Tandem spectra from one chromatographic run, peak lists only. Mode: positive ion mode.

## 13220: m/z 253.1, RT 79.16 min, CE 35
150.9(11.7)
152.0(12.3)
176.0(13.4)
188.0(9.4)
206.1(55.9)
208.1(9.0)
210.0(9.0)
218.2(18.9)
226.1(9.7)
235.9(100.0)

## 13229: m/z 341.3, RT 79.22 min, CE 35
307.2(4.4)
325.2(100.0)

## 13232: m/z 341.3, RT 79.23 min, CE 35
248.2(3.6)
300.4(3.2)
306.2(3.5)
324.2(100.0)

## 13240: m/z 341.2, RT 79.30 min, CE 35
307.2(3.2)
325.2(100.0)

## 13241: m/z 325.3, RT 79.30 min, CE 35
109.0(3.6)
157.1(4.0)
169.1(3.8)
211.1(4.4)
247.1(12.7)
267.1(5.6)
268.2(29.6)
269.2(100.0)
289.0(8.6)
307.2(52.5)

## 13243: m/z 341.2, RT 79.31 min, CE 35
306.2(5.0)
324.2(100.0)

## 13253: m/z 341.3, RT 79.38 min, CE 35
307.3(3.8)
325.2(100.0)

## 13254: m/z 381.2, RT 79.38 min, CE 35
279.0(3.7)
293.3(3.3)
306.8(4.3)
308.3(8.2)
321.2(3.2)
363.2(100.0)
364.1(6.3)

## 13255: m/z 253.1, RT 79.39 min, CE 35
151.0(9.7)
152.0(11.7)
162.0(6.7)
172.1(9.4)
176.0(14.4)
206.0(64.5)
218.1(20.0)
226.2(8.9)
236.0(100.0)
239.1(6.3)

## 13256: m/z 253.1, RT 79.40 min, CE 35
150.9(11.6)
151.9(10.8)
162.0(7.9)
172.0(7.7)
176.1(13.9)
205.9(58.6)
210.1(9.6)
218.0(15.9)
225.9(8.6)
236.0(100.0)

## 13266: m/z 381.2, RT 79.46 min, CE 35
308.4(4.6)
323.0(4.2)
353.1(3.1)
363.2(100.0)

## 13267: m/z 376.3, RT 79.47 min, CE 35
157.1(20.8)
214.1(17.6)
300.3(18.0)
327.2(34.8)
333.4(23.8)
334.9(18.9)
341.2(94.0)
345.1(27.7)
357.7(36.0)
358.5(100.0)

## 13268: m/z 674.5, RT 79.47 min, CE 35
291.5(44.0)
319.2(45.4)
340.8(48.5)
342.8(94.6)
411.5(49.3)
441.2(54.4)
459.4(57.3)
464.4(51.4)
606.6(83.0)
656.4(100.0)

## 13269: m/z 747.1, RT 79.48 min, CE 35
340.9(44.0)
371.0(51.2)
598.2(53.3)
615.3(29.7)
642.4(37.2)
648.0(78.9)
670.3(32.3)
682.6(30.2)
715.0(38.6)
728.2(100.0)

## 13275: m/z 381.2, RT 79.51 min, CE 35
306.9(3.9)
345.3(3.6)
363.3(100.0)
364.3(4.5)

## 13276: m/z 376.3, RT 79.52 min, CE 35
193.1(13.1)
312.8(22.3)
327.1(38.0)
334.7(22.2)
341.0(41.2)
346.1(13.9)
355.4(16.4)
358.2(100.0)
359.2(58.2)
367.4(13.5)

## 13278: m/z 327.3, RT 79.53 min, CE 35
130.1(3.1)
214.0(4.3)
218.2(3.5)
250.1(3.1)
267.9(4.0)
282.2(7.2)
292.2(5.6)
300.3(4.1)
310.2(100.0)
311.0(5.3)

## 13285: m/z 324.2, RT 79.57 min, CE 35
268.1(100.0)

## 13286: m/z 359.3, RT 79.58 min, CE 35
105.9(4.2)
247.4(6.5)
251.2(14.6)
265.2(9.5)
271.1(4.0)
314.5(3.6)
323.3(4.5)
340.6(84.9)
341.3(100.0)

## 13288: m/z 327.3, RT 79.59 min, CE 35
214.2(4.9)
268.2(3.6)
282.3(7.4)
300.0(4.4)
310.2(100.0)
311.1(5.5)

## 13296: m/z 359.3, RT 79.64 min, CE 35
106.0(5.2)
247.1(3.5)
251.3(8.2)
265.2(6.3)
314.2(7.1)
323.0(4.1)
340.4(100.0)
341.3(99.5)

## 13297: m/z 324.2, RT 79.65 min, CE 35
212.1(3.3)
268.1(100.0)

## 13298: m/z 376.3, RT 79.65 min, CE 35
277.1(12.9)
292.2(9.9)
320.4(8.4)
327.3(35.2)
330.2(15.6)
331.1(8.0)
341.3(50.9)
344.6(8.7)
358.2(100.0)
359.1(66.4)

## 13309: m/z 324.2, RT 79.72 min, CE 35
212.0(4.3)
268.1(100.0)

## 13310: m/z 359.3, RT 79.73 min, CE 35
105.9(5.7)
251.2(5.8)
314.4(6.6)
340.4(100.0)
341.3(78.9)

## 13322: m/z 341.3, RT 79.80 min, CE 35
307.3(3.9)
325.2(100.0)

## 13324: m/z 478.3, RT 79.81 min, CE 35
337.3(22.4)
338.3(17.4)
339.3(54.6)
419.2(10.4)
461.6(29.0)
462.3(100.0)

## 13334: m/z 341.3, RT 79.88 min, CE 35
325.3(100.0)

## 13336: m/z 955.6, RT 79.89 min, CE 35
460.4(16.6)
478.2(100.0)
539.6(17.5)
593.4(6.4)
598.6(18.3)
681.3(17.8)
783.3(13.2)
793.3(10.7)
867.1(14.9)
955.3(6.1)

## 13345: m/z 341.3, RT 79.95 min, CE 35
325.2(100.0)

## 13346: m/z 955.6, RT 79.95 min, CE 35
337.2(36.7)
460.0(38.1)
478.3(100.0)
509.5(10.4)
523.5(25.0)
848.0(17.6)
867.4(10.8)
877.5(7.2)
894.2(22.0)
937.2(28.8)

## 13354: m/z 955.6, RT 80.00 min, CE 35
322.1(11.4)
337.2(21.1)
363.3(13.0)
478.2(100.0)
709.6(5.0)
807.5(6.7)

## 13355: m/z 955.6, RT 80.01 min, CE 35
337.5(25.1)
380.9(25.1)
479.2(100.0)
520.5(48.6)
593.0(26.6)
668.8(52.1)
696.2(42.8)
709.6(31.0)
758.8(88.4)
937.4(45.8)

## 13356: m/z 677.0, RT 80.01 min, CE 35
325.5(31.6)
399.4(26.8)
419.6(36.5)
424.9(39.6)
493.6(33.7)
506.6(40.3)
607.5(40.8)
615.4(26.4)
658.2(100.0)
659.1(34.8)

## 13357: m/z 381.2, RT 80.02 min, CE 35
308.3(4.9)
321.3(4.2)
339.3(4.3)
345.4(4.5)
363.2(100.0)
364.1(3.5)

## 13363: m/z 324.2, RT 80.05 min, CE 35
212.1(3.1)
268.2(100.0)

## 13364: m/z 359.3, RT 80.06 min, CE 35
247.1(5.6)
251.3(19.5)
265.3(7.8)
313.1(3.0)
314.3(3.0)
323.3(11.2)
340.6(32.4)
341.2(100.0)
342.3(3.6)
350.3(3.1)

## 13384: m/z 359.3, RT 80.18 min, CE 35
130.8(3.8)
247.3(5.9)
251.1(15.0)
255.2(4.0)
265.3(10.0)
270.9(3.1)
315.3(3.1)
323.2(4.3)
340.6(30.5)
341.3(100.0)

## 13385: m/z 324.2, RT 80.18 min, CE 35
268.1(100.0)

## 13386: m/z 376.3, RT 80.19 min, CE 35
209.1(16.7)
326.9(34.1)
327.5(72.8)
328.4(32.1)
335.1(15.2)
340.3(17.8)
341.3(85.4)
357.5(54.7)
358.5(100.0)
359.2(61.0)

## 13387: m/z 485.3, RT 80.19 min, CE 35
337.3(11.2)
361.5(11.8)
372.3(15.6)
409.3(14.9)
410.8(23.5)
423.2(10.4)
425.2(16.6)
443.5(10.7)
467.3(100.0)
468.1(13.5)

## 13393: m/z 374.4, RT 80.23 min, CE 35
122.0(4.4)
326.3(100.0)
338.4(5.5)
356.3(50.9)
358.1(4.0)

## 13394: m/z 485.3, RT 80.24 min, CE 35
258.5(13.4)
307.1(24.7)
355.6(18.7)
367.2(19.9)
384.1(12.6)
389.5(14.2)
397.3(12.9)
399.0(13.9)
411.3(12.1)
467.3(100.0)

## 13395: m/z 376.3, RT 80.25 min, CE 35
151.1(20.7)
262.1(7.6)
327.4(100.0)
328.4(14.0)
340.8(21.5)
341.5(11.3)
345.2(10.9)
357.4(39.2)
358.3(44.8)
359.1(30.6)

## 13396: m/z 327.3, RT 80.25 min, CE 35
214.2(5.4)
227.2(3.6)
250.2(5.7)
282.3(10.0)
292.2(3.6)
300.2(3.8)
310.2(100.0)
311.1(5.8)

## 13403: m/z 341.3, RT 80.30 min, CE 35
307.2(3.8)
325.2(100.0)

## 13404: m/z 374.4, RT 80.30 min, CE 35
122.0(7.0)
326.3(100.0)
338.3(6.1)
356.4(53.7)

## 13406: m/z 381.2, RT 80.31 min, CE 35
290.8(6.0)
308.3(4.7)
323.1(3.9)
339.5(4.6)
363.2(100.0)
364.2(6.6)

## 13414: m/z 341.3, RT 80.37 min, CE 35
307.2(4.3)
325.2(100.0)

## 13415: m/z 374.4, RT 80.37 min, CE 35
121.9(4.8)
312.4(3.4)
326.4(100.0)
338.4(6.0)
356.4(53.2)

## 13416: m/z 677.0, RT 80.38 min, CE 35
253.0(24.0)
411.6(22.0)
470.2(21.1)
473.4(26.2)
579.1(30.6)
603.5(35.8)
633.3(27.8)
640.2(35.3)
645.0(36.3)
658.7(100.0)

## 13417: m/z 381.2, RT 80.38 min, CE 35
171.0(3.3)
291.1(3.5)
308.3(5.1)
363.2(100.0)

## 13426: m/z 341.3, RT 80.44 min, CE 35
307.2(4.9)
325.2(100.0)

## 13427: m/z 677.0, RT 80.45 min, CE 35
312.9(39.6)
389.8(35.9)
490.4(31.2)
508.7(28.4)
530.4(30.4)
532.7(30.8)
535.5(41.9)
604.6(43.0)
658.2(31.6)
659.2(100.0)

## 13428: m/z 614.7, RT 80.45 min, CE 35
307.7(93.2)
369.4(53.5)
412.2(69.9)
471.5(61.9)
481.0(59.7)
525.6(63.4)
555.0(58.6)
570.0(76.1)
578.1(78.8)
579.2(100.0)

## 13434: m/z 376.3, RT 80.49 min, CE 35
121.7(11.7)
150.9(24.3)
327.4(100.0)
328.5(29.0)
330.4(25.3)
341.2(36.9)
344.7(9.8)
357.6(42.8)
358.5(40.7)
359.2(31.6)

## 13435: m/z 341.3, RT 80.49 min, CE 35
121.0(3.9)
248.1(4.0)
306.2(3.9)
324.2(100.0)

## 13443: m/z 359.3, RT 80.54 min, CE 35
128.9(5.2)
247.4(3.3)
251.2(11.0)
265.0(3.4)
296.3(8.3)
323.2(6.8)
340.6(16.5)
341.3(100.0)
342.1(3.6)

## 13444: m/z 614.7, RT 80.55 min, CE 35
292.3(34.7)
409.5(37.3)
551.2(39.3)
555.5(53.6)
561.3(33.6)
569.8(58.7)
578.0(71.9)
580.4(38.6)
596.2(100.0)
597.7(38.1)

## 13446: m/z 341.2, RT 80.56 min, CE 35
139.8(4.3)
248.2(3.6)
306.1(3.8)
323.4(6.4)
324.2(100.0)

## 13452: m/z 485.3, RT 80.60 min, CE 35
170.3(19.2)
183.0(17.6)
266.5(14.2)
311.2(21.9)
369.4(15.3)
372.9(15.5)
397.1(15.3)
408.6(14.6)
426.4(17.7)
467.2(100.0)

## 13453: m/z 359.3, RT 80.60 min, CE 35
251.1(15.7)
265.3(10.4)
269.1(7.9)
296.4(4.4)
323.2(5.6)
341.1(100.0)
341.9(5.7)
344.3(3.2)

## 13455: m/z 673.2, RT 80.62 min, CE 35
360.9(16.4)
379.2(26.0)
464.1(20.3)
473.1(30.2)
492.6(23.7)
551.4(15.3)
599.5(17.7)
631.1(26.3)
647.0(21.9)
655.2(100.0)

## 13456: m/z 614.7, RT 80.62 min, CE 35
307.4(49.2)
373.4(50.3)
435.3(100.0)
452.8(64.5)
467.2(56.3)
525.1(67.1)
555.6(44.2)
556.2(44.0)
596.4(79.9)
597.0(46.6)

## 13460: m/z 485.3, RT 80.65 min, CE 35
325.1(42.6)
339.1(66.6)
341.4(64.4)
351.4(52.7)
364.0(42.0)
370.5(53.9)
385.3(47.1)
441.0(56.2)
466.7(47.2)
467.7(100.0)

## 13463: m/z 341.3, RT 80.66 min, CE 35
306.2(5.0)
324.2(100.0)

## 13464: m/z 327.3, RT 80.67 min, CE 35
214.0(5.4)
249.2(3.0)
250.2(5.4)
282.2(5.2)
286.8(3.2)
310.2(100.0)
311.1(3.1)

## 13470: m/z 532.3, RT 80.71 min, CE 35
301.4(40.0)
362.8(39.7)
474.4(26.6)
483.5(46.0)
497.2(32.0)
502.3(41.9)
514.2(100.0)
515.2(27.7)
522.8(41.0)
532.7(31.9)

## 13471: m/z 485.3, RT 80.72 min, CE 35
251.0(56.2)
293.2(39.6)
319.2(41.9)
338.9(62.9)
372.6(38.3)
381.2(56.2)
395.3(42.7)
415.4(40.4)
466.8(59.6)
467.6(100.0)

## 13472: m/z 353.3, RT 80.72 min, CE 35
149.1(6.9)
173.1(6.8)
177.1(4.5)
187.1(4.5)
243.2(36.9)
261.2(100.0)
263.2(5.1)
279.2(6.8)
317.2(7.3)
335.3(68.0)

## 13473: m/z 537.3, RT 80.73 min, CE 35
203.0(76.8)
259.2(57.7)
299.3(41.3)
375.3(68.3)
417.5(41.0)
477.4(93.4)
479.4(37.4)
481.3(39.6)
519.4(100.0)
532.9(54.8)

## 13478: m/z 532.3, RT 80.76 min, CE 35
227.1(29.4)
321.1(47.2)
335.2(71.2)
353.1(64.6)
403.2(38.9)
444.3(43.8)
473.1(30.9)
497.5(68.9)
503.7(50.8)
514.3(100.0)

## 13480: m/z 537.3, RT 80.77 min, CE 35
203.0(69.8)
259.0(70.6)
375.3(100.0)
376.4(44.7)
463.3(38.7)
476.3(31.9)
505.1(48.1)
518.8(57.1)
519.5(60.3)
520.4(40.6)

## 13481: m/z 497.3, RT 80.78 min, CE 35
241.1(21.3)
333.3(17.0)
335.2(100.0)
351.2(17.2)
363.4(12.4)
369.4(20.0)
405.2(17.9)
443.4(36.1)
461.3(26.9)
479.2(57.1)

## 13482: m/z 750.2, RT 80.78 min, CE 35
406.6(88.6)
532.1(70.8)
573.3(100.0)
577.6(54.5)
619.6(90.2)
635.3(66.7)
646.3(62.4)
659.7(47.9)
684.8(47.3)
705.5(72.9)

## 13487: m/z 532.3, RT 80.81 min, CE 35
231.2(18.4)
282.5(44.1)
353.2(100.0)
442.4(22.1)
456.3(19.4)
482.8(30.0)
496.1(24.8)
497.2(83.7)
514.2(33.0)
515.0(28.8)

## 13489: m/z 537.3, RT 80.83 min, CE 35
202.9(54.7)
259.1(86.9)
307.1(19.5)
375.2(90.7)
429.4(20.1)
446.8(20.0)
475.0(21.8)
509.3(21.1)
519.2(100.0)
520.4(23.5)

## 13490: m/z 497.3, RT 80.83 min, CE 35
172.9(15.3)
201.1(16.7)
261.2(25.5)
317.2(16.4)
335.3(100.0)
351.3(21.3)
369.3(45.8)
443.4(42.1)
461.4(52.2)
479.3(75.1)

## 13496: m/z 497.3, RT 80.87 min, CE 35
261.3(29.0)
309.2(16.9)
317.4(18.6)
327.2(13.7)
335.2(100.0)
351.3(28.9)
369.2(29.9)
443.2(43.8)
461.2(29.0)
479.3(69.6)

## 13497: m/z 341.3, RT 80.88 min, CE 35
307.2(7.8)
325.2(100.0)

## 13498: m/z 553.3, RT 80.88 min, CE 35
307.0(14.9)
415.0(20.7)
436.0(15.3)
437.3(23.2)
452.5(19.2)
479.3(23.1)
485.4(15.2)
507.3(23.1)
535.4(100.0)
536.4(17.4)

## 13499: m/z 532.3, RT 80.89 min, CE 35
213.0(43.7)
354.4(64.6)
430.4(42.8)
459.1(89.8)
470.7(62.6)
497.7(39.2)
515.4(100.0)
516.4(83.3)
523.7(52.6)
525.0(83.9)

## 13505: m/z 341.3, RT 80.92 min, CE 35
307.2(5.9)
325.2(100.0)

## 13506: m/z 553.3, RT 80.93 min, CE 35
255.1(16.9)
310.3(18.1)
317.2(16.5)
384.0(27.4)
463.2(32.5)
491.3(21.9)
512.1(24.2)
516.7(22.1)
534.3(43.9)
535.4(100.0)

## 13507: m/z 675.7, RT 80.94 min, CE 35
341.3(15.4)
415.1(14.2)
602.4(14.5)
615.5(22.0)
623.0(14.0)
639.7(19.0)
657.2(100.0)
658.2(28.4)
660.3(11.9)
675.6(17.1)

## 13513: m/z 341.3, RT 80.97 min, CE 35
307.2(6.6)
325.2(100.0)

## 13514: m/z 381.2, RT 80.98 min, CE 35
209.0(3.1)
235.1(3.2)
291.1(4.0)
323.2(4.0)
335.1(4.8)
339.8(3.0)
353.3(3.1)
363.2(100.0)
364.2(7.2)

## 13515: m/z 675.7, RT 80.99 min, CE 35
211.1(39.9)
345.1(28.0)
409.0(30.1)
459.3(40.6)
507.5(26.3)
542.6(30.6)
639.4(44.6)
641.0(57.7)
657.2(100.0)
658.2(58.6)

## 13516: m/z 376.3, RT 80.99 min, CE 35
168.9(22.8)
286.2(26.7)
295.2(21.7)
327.0(23.2)
339.6(25.7)
341.1(100.0)
344.0(20.9)
344.9(22.5)
358.0(60.8)
359.0(86.5)

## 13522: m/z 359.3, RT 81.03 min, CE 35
133.0(6.6)
251.3(19.1)
265.1(6.2)
340.6(8.7)
341.2(100.0)
342.1(5.8)

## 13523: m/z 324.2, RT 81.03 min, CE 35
268.1(100.0)

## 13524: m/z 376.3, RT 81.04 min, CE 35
169.1(15.6)
208.1(19.5)
295.1(19.7)
305.6(17.8)
316.3(15.7)
327.5(18.6)
341.2(100.0)
357.6(65.5)
358.4(87.4)
359.3(85.2)

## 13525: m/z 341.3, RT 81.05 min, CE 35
306.3(4.2)
324.2(100.0)

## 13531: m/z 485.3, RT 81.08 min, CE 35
283.1(23.4)
339.2(47.1)
353.2(19.6)
411.4(22.4)
413.3(32.3)
448.2(25.6)
466.5(55.6)
467.3(100.0)
468.2(29.1)
476.1(28.0)

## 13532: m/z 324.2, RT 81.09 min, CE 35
212.1(3.8)
268.1(100.0)

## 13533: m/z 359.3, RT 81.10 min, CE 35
247.3(5.8)
251.1(15.9)
265.1(7.3)
323.3(7.1)
340.6(10.8)
341.2(100.0)
342.2(3.2)

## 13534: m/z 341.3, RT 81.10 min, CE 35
218.0(3.0)
248.2(3.8)
306.2(5.3)
324.2(100.0)

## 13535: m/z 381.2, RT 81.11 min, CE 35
308.5(3.3)
323.1(3.3)
335.2(3.7)
363.3(100.0)

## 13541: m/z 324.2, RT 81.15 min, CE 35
268.1(100.0)

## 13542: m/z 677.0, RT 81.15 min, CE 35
347.0(10.3)
514.6(8.1)
515.3(100.0)
529.0(12.6)
546.8(12.4)
571.3(6.6)
587.2(8.1)
617.9(9.4)
640.2(9.4)
658.5(13.6)

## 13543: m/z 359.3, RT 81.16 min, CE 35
247.2(3.9)
251.2(21.3)
265.2(5.6)
313.2(3.3)
323.3(4.1)
341.2(100.0)
342.3(6.3)

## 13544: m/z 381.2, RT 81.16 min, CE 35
363.3(100.0)

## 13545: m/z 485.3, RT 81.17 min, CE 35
191.3(14.0)
313.0(15.4)
336.9(16.2)
353.3(17.0)
411.3(18.1)
427.4(27.8)
432.4(14.3)
443.9(28.9)
449.4(16.2)
467.2(100.0)

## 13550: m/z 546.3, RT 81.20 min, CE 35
314.2(16.6)
342.1(30.4)
399.4(100.0)
417.2(50.2)
471.2(7.7)
528.3(4.4)

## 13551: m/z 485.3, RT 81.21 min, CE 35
195.2(10.8)
232.9(13.1)
328.4(16.7)
337.4(11.9)
386.0(13.8)
449.3(15.6)
463.4(18.0)
466.7(19.3)
467.3(100.0)
468.5(19.2)

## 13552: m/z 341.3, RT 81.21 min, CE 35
248.3(4.5)
306.2(3.9)
323.2(4.6)
324.2(100.0)

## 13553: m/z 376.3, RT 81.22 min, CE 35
308.6(23.7)
316.1(26.2)
317.3(18.1)
327.1(68.7)
330.1(21.2)
340.5(29.7)
341.3(100.0)
344.7(31.3)
358.1(82.2)
359.1(63.5)

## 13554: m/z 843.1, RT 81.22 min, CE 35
270.1(72.1)
313.1(49.8)
479.4(27.7)
688.1(35.4)
706.9(90.7)
725.5(67.0)
744.2(38.3)
824.3(28.7)
825.3(100.0)
826.4(28.5)

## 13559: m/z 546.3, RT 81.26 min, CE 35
314.2(15.3)
342.1(30.2)
399.3(100.0)
417.2(55.5)
471.2(7.8)

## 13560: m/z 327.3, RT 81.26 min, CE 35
129.0(3.2)
144.1(4.3)
214.2(3.7)
228.1(5.2)
250.2(6.1)
282.0(7.6)
286.9(3.4)
292.0(5.9)
292.8(3.5)
310.2(100.0)

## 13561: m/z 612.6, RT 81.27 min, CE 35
285.2(57.6)
307.3(82.6)
357.2(67.8)
436.9(57.1)
522.7(100.0)
571.1(64.5)
580.2(69.8)
580.9(62.1)
594.4(80.1)
603.3(90.2)

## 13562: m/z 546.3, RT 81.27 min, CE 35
314.1(15.6)
315.2(12.4)
342.0(29.7)
343.1(26.1)
399.3(94.8)
400.3(100.0)
417.1(66.1)
418.1(64.9)
472.3(5.6)
529.4(9.1)

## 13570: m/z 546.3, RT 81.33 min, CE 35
314.2(15.8)
342.2(28.9)
399.3(100.0)
417.1(48.5)
471.2(6.1)

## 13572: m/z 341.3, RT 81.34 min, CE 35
307.1(6.1)
325.2(100.0)

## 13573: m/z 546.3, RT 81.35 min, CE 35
309.2(5.3)
314.1(21.8)
315.2(10.6)
342.0(29.8)
343.1(21.6)
399.3(98.6)
400.3(100.0)
417.1(69.7)
418.2(49.9)
528.9(12.3)

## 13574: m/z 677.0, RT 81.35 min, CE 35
276.9(17.7)
381.3(20.2)
451.1(13.4)
515.5(100.0)
546.5(30.2)
587.8(24.1)
589.3(17.8)
614.4(18.5)
618.8(33.5)
658.5(30.6)

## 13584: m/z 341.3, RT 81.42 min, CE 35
307.2(9.1)
325.2(100.0)

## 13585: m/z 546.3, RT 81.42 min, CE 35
314.2(12.4)
315.1(7.3)
342.1(26.3)
343.2(13.9)
399.3(100.0)
400.3(48.8)
417.1(61.3)
418.1(21.0)
471.2(6.4)
529.2(4.0)

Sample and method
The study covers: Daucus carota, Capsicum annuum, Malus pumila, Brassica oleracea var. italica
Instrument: LTQ-FT (Thermo Fisher Scientific)
Sample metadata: organism: Allium cepa; isolate: KDRI2022_SE62_KP012; tissue: peeled bulb
Study: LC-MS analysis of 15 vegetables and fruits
